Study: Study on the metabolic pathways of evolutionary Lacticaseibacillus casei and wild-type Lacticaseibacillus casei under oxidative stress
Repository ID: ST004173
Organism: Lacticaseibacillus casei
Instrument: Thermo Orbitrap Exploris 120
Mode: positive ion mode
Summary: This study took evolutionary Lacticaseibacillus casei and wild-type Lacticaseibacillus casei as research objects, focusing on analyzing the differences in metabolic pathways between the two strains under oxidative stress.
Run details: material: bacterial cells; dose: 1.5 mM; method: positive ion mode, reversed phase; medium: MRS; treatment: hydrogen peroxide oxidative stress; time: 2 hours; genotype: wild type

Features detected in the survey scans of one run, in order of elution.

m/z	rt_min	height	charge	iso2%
194.139	3.11	5.4e6	2	-
503.246	3.11	5.2e6	1	-
276.150	3.11	4.7e6	2	-
558.290	3.11	4.0e6	-	-
444.562	3.11	3.9e6	3	-
846.915	3.11	3.5e6	2	-
497.710	3.11	3.5e6	2	-
116.071	3.11	2.9e6	-	-
421.206	3.11	2.4e6	2	-
551.293	3.11	2.4e6	-	-
201.123	3.11	2.2e6	-	-
720.366	3.11	2.1e6	-	-
470.262	3.11	2.0e6	-	-
559.270	3.11	2.0e6	-	-
278.658	3.11	8.1e6	2	-
588.965	3.11	7.6e6	3	-
391.208	3.11	5.5e6	-	-
270.192	3.11	5.2e6	-	-
626.316	3.11	5.2e6	1	-
302.208	3.11	4.8e6	-	-
261.145	3.11	4.5e6	-	-
203.139	3.11	3.8e6	-	-
346.223	3.11	3.6e6	-	-
293.184	3.11	3.4e6	-	-
739.371	3.11	3.1e6	2	-
851.389	3.11	2.9e6	2	-
711.261	3.11	2.8e6	-	-
667.343	3.11	2.5e6	-	-
332.218	3.11	2.4e6	-	-
682.808	3.11	2.3e6	2	-
903.443	3.11	2.0e6	-	-
651.311	3.11	2.0e6	-	-
240.152	3.12	8.5e6	-	-
613.332	3.12	5.8e6	1	-
313.661	3.12	5.4e6	2	-
642.310	3.12	3.8e6	1	-
744.353	3.12	1.0e7	1	-
719.356	3.12	5.9e6	2	-
828.372	3.12	3.8e6	1	-
674.317	3.12	3.0e6	3	-
